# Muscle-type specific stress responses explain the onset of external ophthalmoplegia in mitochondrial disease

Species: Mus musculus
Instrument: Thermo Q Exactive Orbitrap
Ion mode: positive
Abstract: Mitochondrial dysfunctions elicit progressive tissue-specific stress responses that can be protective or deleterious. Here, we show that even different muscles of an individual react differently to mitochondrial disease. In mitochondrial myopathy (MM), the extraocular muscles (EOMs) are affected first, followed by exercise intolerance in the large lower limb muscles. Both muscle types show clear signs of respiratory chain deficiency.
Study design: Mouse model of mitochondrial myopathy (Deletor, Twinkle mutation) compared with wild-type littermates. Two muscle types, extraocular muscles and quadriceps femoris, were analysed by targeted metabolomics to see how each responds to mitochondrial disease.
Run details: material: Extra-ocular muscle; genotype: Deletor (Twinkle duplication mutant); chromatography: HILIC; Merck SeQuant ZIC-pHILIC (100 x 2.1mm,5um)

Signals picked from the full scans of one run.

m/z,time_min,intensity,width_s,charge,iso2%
64.526,10.70,1.2e6,13,-,-
295.026,10.70,1.1e6,17,-,-
605.172,10.70,1.0e6,10,1,-
251.023,10.70,9.4e5,16,-,-
55.673,10.70,9.0e5,13,-,-
508.139,10.70,7.7e5,12,-,-
125.985,10.70,7.7e5,15,-,-
251.026,10.70,6.9e5,13,-,-
645.102,10.70,6.9e5,12,-,-
71.073,10.70,5.8e5,9,-,-
59.073,10.70,5.7e5,13,-,-
706.612,10.70,5.5e5,8,-,-
312.053,10.70,4.8e5,15,-,-
420.041,10.70,4.3e5,9,-,-
59.072,10.70,4.1e5,6,-,-
57.565,10.70,3.5e5,8,-,-
58.065,10.72,1.4e6,12,-,-
437.067,10.72,9.1e5,12,-,-
633.153,10.72,8.5e5,10,-,-
126.031,10.72,6.9e5,8,-,-
254.036,10.72,5.5e5,10,-,-
629.078,10.72,5.1e5,9,-,-
58.064,10.72,5.1e5,12,-,-
383.124,10.72,3.7e5,12,-,-
258.222,10.74,1.2e6,10,-,-
562.082,10.74,9.9e5,15,-,-
284.106,10.74,8.0e5,15,-,-
126.013,10.74,6.6e5,13,-,-
126.033,10.74,6.3e5,9,-,-
515.213,10.74,5.5e5,8,-,-
255.145,10.74,3.8e5,8,-,-
64.969,10.74,2.8e5,16,-,-
258.092,10.76,2.3e6,13,-,-
520.087,10.76,2.1e6,16,-,-
634.593,10.76,1.7e6,8,1,-
697.100,10.76,1.7e6,12,1,-
454.094,10.76,8.0e5,10,-,-
258.080,10.76,6.9e5,9,-,-
736.122,10.76,5.7e5,12,-,-
704.122,10.76,5.4e5,9,-,-
769.620,10.76,4.4e5,9,-,-
127.019,10.78,2.2e6,17,-,-
69.563,10.78,6.3e5,14,-,-
789.129,10.78,4.3e5,6,-,-
751.094,10.80,2.4e6,13,-,-
80.964,10.80,4.8e5,19,-,-
768.120,10.82,1.5e6,14,1,-
129.021,10.82,9.5e5,15,-,-
125.984,10.82,9.0e5,19,-,-
252.034,10.84,1.0e6,14,-,-
757.148,10.84,8.7e5,6,-,-
590.113,10.86,2.3e6,7,-,-
72.055,10.86,2.0e6,7,-,-
127.028,10.86,7.5e5,14,-,-
308.100,10.86,6.5e5,6,-,-
715.126,10.86,6.3e5,6,-,-
57.045,10.88,1.7e6,10,-,-
683.133,10.88,1.1e6,5,-,-
382.106,10.90,1.9e6,6,-,-
132.109,10.90,1.3e6,7,-,-
132.045,10.91,1.9e6,29,-,-
115.050,10.91,1.3e6,28,-,-
638.189,10.93,2.0e6,6,-,-
57.045,10.95,2.4e6,13,-,-
781.367,10.99,1.1e6,5,-,-
57.691,10.99,6.3e5,5,-,-
656.354,11.03,1.5e6,5,-,-
540.283,11.05,1.7e6,6,-,-
388.160,11.05,1.7e6,17,-,-
528.175,11.05,1.1e6,16,-,-
534.229,11.05,9.4e5,5,-,-
101.071,11.07,1.3e6,16,-,-
191.066,11.09,6.9e5,8,-,-
171.076,11.11,1.3e6,19,-,-
186.106,11.13,1.5e6,20,-,-
273.075,11.19,1.3e6,12,-,-
129.066,11.19,1.2e6,22,-,-
87.055,11.19,1.1e6,19,-,-
72.055,11.22,2.2e6,10,-,-
195.123,11.22,8.3e5,22,-,-
167.048,11.22,7.4e5,10,-,-
131.917,11.24,2.1e6,9,-,-
315.143,11.28,1.7e6,10,-,-
69.045,11.28,6.8e5,14,-,-
407.205,11.28,5.2e5,13,-,-
91.667,11.30,3.4e5,12,-,-
132.095,11.32,1.5e6,10,-,-
343.164,11.36,1.2e6,38,-,-
57.045,11.36,8.7e5,8,-,-
136.022,11.36,6.4e5,123,-,-
262.050,11.36,5.3e5,14,-,-
217.107,11.36,5.0e5,17,-,-
158.045,11.38,1.5e6,13,-,-
102.091,11.38,5.0e5,29,-,-
384.115,11.38,4.9e5,14,-,-
87.079,11.40,1.3e6,7,-,-
245.113,11.40,6.5e5,13,-,-
115.070,11.40,4.5e5,10,-,-
406.202,11.42,1.4e6,43,-,-
319.119,11.42,8.0e5,13,-,-
144.065,11.42,8.0e5,7,-,-
58.065,11.42,5.8e5,12,-,-
327.008,11.42,5.6e5,42,-,-
358.183,11.42,4.4e5,6,-,-
110.071,11.42,4.2e5,8,-,-
84.064,11.42,2.3e5,12,-,-
181.108,11.44,1.1e6,12,-,-
198.053,11.44,8.6e5,10,-,-
228.111,11.44,7.5e5,8,-,-
164.082,11.44,5.4e5,10,-,-
271.104,11.46,2.0e6,12,1,-
198.087,11.48,9.3e5,15,-,-
139.018,11.48,8.9e5,33,-,-
117.102,11.48,2.1e5,13,-,-
69.034,11.49,6.1e5,14,-,-
209.103,11.49,4.7e5,14,-,-
56.050,11.49,4.1e5,6,-,-
225.131,11.51,5.2e5,48,-,-
100.112,11.51,5.1e5,28,-,-
128.071,11.51,4.6e5,10,-,-
315.158,11.51,2.9e5,13,-,-
62.229,11.51,2.4e5,13,-,-
72.044,11.51,1.6e5,10,-,-
88.039,11.53,2.3e6,15,-,-
202.180,11.53,1.8e6,5,-,-
128.018,11.53,1.2e6,7,-,-
298.035,11.53,1.1e6,3,-,-
61.040,11.53,8.2e5,47,-,-
194.118,11.53,5.9e5,40,-,-
58.065,11.53,4.2e5,6,-,-
114.061,11.53,3.8e5,12,-,-
419.315,11.53,2.2e5,8,-,-
136.061,11.55,6.7e5,7,-,-
150.113,11.55,4.1e5,421,-,-
399.127,11.55,2.7e5,6,-,-
83.086,11.55,1.9e5,10,-,-
116.034,11.57,1.1e6,14,-,-
275.052,11.57,1.1e6,13,-,-
62.230,11.57,5.2e5,12,-,-
81.045,11.57,4.5e5,33,-,-
407.205,11.57,2.7e5,13,-,-
335.064,11.57,2.6e5,14,-,-
138.066,11.57,2.5e5,27,-,-
105.068,11.57,2.0e5,13,-,-
171.096,11.57,1.9e5,28,-,-
149.117,11.57,1.9e5,36,-,-
210.977,11.57,1.4e5,8,-,-
148.097,11.59,6.8e5,112,-,-
104.074,11.59,3.2e5,6,-,-
187.012,11.59,3.2e5,13,-,-
276.084,11.59,3.0e5,12,-,-
156.138,11.59,1.9e5,17,-,-
213.094,11.59,1.8e5,35,-,-
458.080,11.59,1.7e5,14,-,-
250.999,11.59,1.6e5,10,-,-
278.063,11.61,2.1e6,9,-,-
190.047,11.61,1.5e6,12,-,-
60.045,11.61,1.4e6,13,-,-
140.011,11.61,1.4e6,12,-,-
345.034,11.61,1.2e6,12,-,-
184.070,11.61,6.6e5,12,-,-
245.061,11.61,5.9e5,10,-,-
214.047,11.61,4.2e5,12,-,-
320.074,11.61,3.3e5,10,-,-
202.989,11.61,3.3e5,15,-,-
166.086,11.61,2.5e5,53,-,-
176.961,11.61,2.4e5,21,-,-
360.060,11.61,2.4e5,8,-,-
264.040,11.61,2.2e5,14,-,-
112.050,11.63,2.4e5,14,-,-
218.079,11.63,2.4e5,9,-,-
178.071,11.63,2.2e5,9,-,-
378.071,11.65,4.1e5,10,-,-
214.099,11.65,2.7e5,37,-,-
212.105,11.65,2.0e5,16,-,-
336.140,11.65,1.8e5,8,-,-
331.002,11.65,1.5e5,72,-,-
167.107,11.65,1.3e5,8,-,-
102.128,11.67,1.7e6,7,-,-
248.053,11.67,1.6e6,9,1,-
88.112,11.67,1.3e6,6,-,-
231.098,11.67,1.3e6,12,1,-
195.003,11.67,6.8e5,19,-,-
150.076,11.67,4.7e5,12,-,-
336.069,11.67,1.6e5,8,-,-
515.136,11.67,1.4e5,14,-,-
205.082,11.69,1.3e6,9,1,-
457.168,11.69,2.8e5,12,-,-
97.028,11.69,2.4e5,10,-,-
430.085,11.69,2.4e5,8,-,-
180.102,11.69,1.5e5,14,-,-
309.129,11.69,1.2e5,12,-,-
608.088,11.71,1.4e6,12,1,-
214.091,11.71,1.4e6,47,1,-
82.053,11.71,1.1e6,64,-,-
625.115,11.71,6.1e5,13,-,-
342.069,11.71,4.5e5,12,1,-
204.086,11.71,4.5e5,12,-,-
329.005,11.71,4.4e5,321,-,-
144.982,11.71,3.6e5,29,-,-
497.056,11.71,3.3e5,10,-,-
432.220,11.71,3.3e5,15,-,-
117.066,11.71,3.2e5,10,-,-
116.011,11.71,3.2e5,13,-,-
97.040,11.71,3.1e5,36,-,-
448.166,11.71,2.9e5,15,-,-
174.016,11.71,1.9e5,5,-,-
76.041,11.71,1.8e5,8,-,-
313.176,11.71,1.3e5,36,-,-
256.165,11.71,1.1e5,35,-,-
118.123,11.71,1.1e5,16,-,-
244.191,11.71,1.0e5,22,-,-
188.128,11.71,9.9e4,51,-,-
151.087,11.71,9.4e4,15,-,-
170.092,11.73,2.4e6,51,-,-
418.155,11.73,6.6e5,12,1,-
164.092,11.73,4.2e5,10,-,-
302.063,11.73,4.0e5,15,-,-
400.075,11.73,3.6e5,8,-,-
347.025,11.73,2.6e5,9,-,-
476.161,11.73,2.2e5,14,-,-
196.080,11.73,1.4e5,37,-,-
180.062,11.73,1.2e5,9,-,-
256.175,11.73,9.8e4,20,-,-
315.058,11.75,6.4e5,10,-,-
284.053,11.75,3.9e5,12,-,-
246.156,11.75,3.9e5,12,-,-
164.107,11.75,3.5e5,24,-,-
203.114,11.75,2.0e5,9,-,-
298.097,11.75,1.5e5,43,-,-
202.107,11.75,1.4e5,13,-,-
248.032,11.75,1.2e5,8,-,-
144.138,11.75,1.0e5,16,-,-
201.112,11.75,9.2e4,15,-,-
194.085,11.77,2.3e6,50,-,-
118.061,11.77,1.5e6,5,-,-
88.076,11.77,1.5e6,17,1,-
204.123,11.77,1.3e6,5,-,-
123.055,11.77,1.3e6,132,-,-
116.071,11.77,9.8e5,17,-,-
116.107,11.77,9.2e5,43,-,-
212.043,11.77,7.7e5,9,-,-
113.071,11.77,6.2e5,12,-,-
134.083,11.77,5.6e5,5,-,-
72.056,11.77,5.5e5,6,-,-
249.063,11.77,5.2e5,19,-,-
58.065,11.77,4.9e5,14,-,-
176.110,11.77,4.5e5,10,-,-
164.067,11.77,3.2e5,37,-,-
138.055,11.77,2.7e5,10,-,-
192.159,11.77,2.6e5,8,-,-
115.087,11.77,2.3e5,12,-,-
343.019,11.77,2.1e5,8,-,-
149.023,11.77,1.9e5,15,-,-
101.060,11.77,1.7e5,20,-,-
615.154,11.77,1.7e5,12,-,-
146.081,11.77,1.7e5,54,-,-
268.104,11.77,1.6e5,9,-,-
664.115,11.77,1.5e5,12,-,-
428.176,11.77,1.4e5,8,-,-
172.170,11.77,1.4e5,26,-,-
119.083,11.77,1.2e5,39,-,-
176.164,11.77,1.2e5,10,-,-
77.036,11.77,1.0e5,8,-,-
187.097,11.77,1.0e5,10,-,-
254.139,11.77,9.9e4,15,-,-
487.116,11.77,9.9e4,9,-,-
133.097,11.79,2.6e5,14,-,-
212.084,11.79,2.2e5,16,-,-
158.092,11.79,1.9e5,14,-,-
213.098,11.80,2.1e6,43,-,-
70.065,11.80,8.3e5,13,-,-
177.100,11.80,7.9e5,14,-,-
260.053,11.80,5.7e5,12,-,-
246.037,11.80,2.4e5,8,-,-
200.103,11.80,1.8e5,13,-,-
141.066,11.80,1.4e5,10,-,-
232.093,11.80,1.2e5,13,-,-
351.198,11.80,1.2e5,10,-,-
171.005,11.82,2.4e6,12,-,-
88.076,11.82,1.5e6,12,-,-
239.139,11.82,1.3e6,50,1,-
188.032,11.82,7.9e5,9,-,-
198.085,11.82,5.3e5,10,-,-
325.113,11.82,5.2e5,21,-,-
191.066,11.82,3.1e5,10,-,-
262.103,11.82,2.3e5,16,-,-
130.097,11.82,1.8e5,9,-,-
277.139,11.82,1.7e5,11,-,-
257.153,11.82,1.5e5,40,-,-
114.055,11.82,1.1e5,15,-,-
495.040,11.82,1.1e5,8,-,-
167.107,11.82,1.0e5,28,-,-
180.138,11.82,1.0e5,20,-,-
387.190,11.82,1.0e5,7,-,-
190.107,11.84,8.7e5,56,-,-
74.060,11.84,6.0e5,69,-,-
192.987,11.84,2.7e5,8,-,-
255.064,11.84,2.5e5,11,-,-
212.032,11.84,2.2e5,12,-,-
195.088,11.84,2.1e5,34,-,-
241.031,11.84,2.1e5,10,-,-
341.003,11.84,1.9e5,8,-,-
332.156,11.84,1.6e5,9,-,-
206.042,11.84,1.4e5,7,-,-
282.118,11.84,1.3e5,14,-,-
160.073,11.84,1.3e5,12,-,-
214.969,11.84,1.1e5,7,-,-
176.111,11.86,4.1e5,9,-,-
81.045,11.86,3.8e5,109,-,-
513.121,11.86,1.7e5,9,-,-
273.119,11.86,1.0e5,14,-,-
168.044,11.88,1.5e6,12,-,-
270.100,11.88,4.3e5,12,-,-
342.139,11.88,3.7e5,14,-,-
223.119,11.88,3.3e5,12,-,-
366.108,11.88,2.5e5,13,-,-
541.034,11.88,1.8e5,13,-,-
381.079,11.88,1.6e5,16,-,-
326.116,11.88,1.0e5,15,-,-
76.039,11.90,2.3e6,13,-,-
519.052,11.90,8.6e5,9,1,-
524.150,11.90,2.9e5,9,-,-
176.067,11.90,2.7e5,11,-,-
420.162,11.90,1.6e5,19,-,-
224.103,11.90,1.6e5,11,-,-
482.091,11.90,1.4e5,8,-,-
160.097,11.90,1.2e5,37,-,-
180.044,11.90,1.2e5,8,-,-
170.039,11.90,1.0e5,8,-,-
242.127,11.90,9.5e4,12,-,-
60.081,11.92,9.7e5,14,-,-
97.028,11.92,8.2e5,5,-,-
235.092,11.92,6.1e5,9,-,-
388.181,11.92,4.2e5,15,1,-
158.146,11.92,2.7e5,16,-,-
137.043,11.92,2.4e5,18,-,-
454.096,11.92,1.5e5,9,-,-
443.134,11.92,1.4e5,22,-,-
217.082,11.92,1.2e5,11,-,-
272.089,11.92,1.1e5,15,-,-
130.061,11.92,9.5e4,9,-,-
284.197,11.94,2.5e5,11,-,-
163.060,11.94,1.6e5,18,-,-
329.149,11.94,1.5e5,7,-,-
119.058,11.94,1.3e5,11,-,-
64.016,11.96,5.4e5,14,-,-
58.065,11.96,5.2e5,13,-,-
691.170,11.96,4.9e5,12,1,-
521.068,11.96,2.9e5,11,-,-
101.035,11.96,2.6e5,12,-,-
466.108,11.96,2.1e5,8,-,-
256.094,11.96,1.5e5,19,-,-
143.154,11.96,1.2e5,29,-,-
713.151,11.96,1.2e5,11,-,-
288.253,11.96,1.0e5,11,-,-
138.049,11.98,2.2e6,14,1,-
241.049,11.98,8.6e5,12,1,-
387.010,11.98,3.6e5,15,-,-
452.117,11.98,3.1e5,11,-,-
427.031,11.98,2.5e5,14,-,-
119.035,11.98,1.9e5,12,-,-
424.086,11.98,1.4e5,13,-,-
97.028,12.00,1.1e6,7,1,-
394.112,12.00,1.0e6,11,1,-
233.067,12.00,6.6e5,12,1,-
77.454,12.00,2.8e5,9,-,-
97.026,12.00,2.5e5,7,-,-
412.050,12.00,2.1e5,14,-,-
230.042,12.00,2.0e5,23,-,-
87.262,12.00,2.0e5,11,-,-
366.081,12.00,1.7e5,13,-,-
504.123,12.00,1.1e5,15,-,-
214.180,12.00,9.6e4,87,-,-
77.453,12.00,9.5e4,15,-,-
169.086,12.00,9.5e4,11,-,-
579.073,12.02,9.9e5,11,1,-
138.043,12.02,6.6e5,13,-,-
428.026,12.02,3.9e5,14,-,-
158.146,12.02,3.2e5,18,-,-
560.142,12.02,1.6e5,9,-,-
172.097,12.02,1.2e5,27,-,-
430.061,12.02,1.1e5,8,-,-
232.129,12.04,1.5e6,12,1,-
231.026,12.04,1.2e6,14,1,-
719.083,12.04,8.0e5,12,1,-
349.077,12.04,6.9e5,13,-,-
248.053,12.04,6.1e5,19,-,-
61.040,12.04,5.2e5,8,-,-
215.103,12.04,1.7e5,16,-,-
115.039,12.04,1.4e5,13,-,-
102.129,12.04,1.1e5,8,-,-
138.029,12.04,1.1e5,15,-,-
64.016,12.06,9.8e5,5,-,-
349.037,12.06,8.5e5,11,-,-
192.032,12.06,1.7e5,30,-,-
118.090,12.06,1.6e5,12,-,-
178.072,12.06,1.4e5,13,-,-
133.061,12.06,9.7e4,9,-,-
125.038,12.06,9.6e4,37,-,-
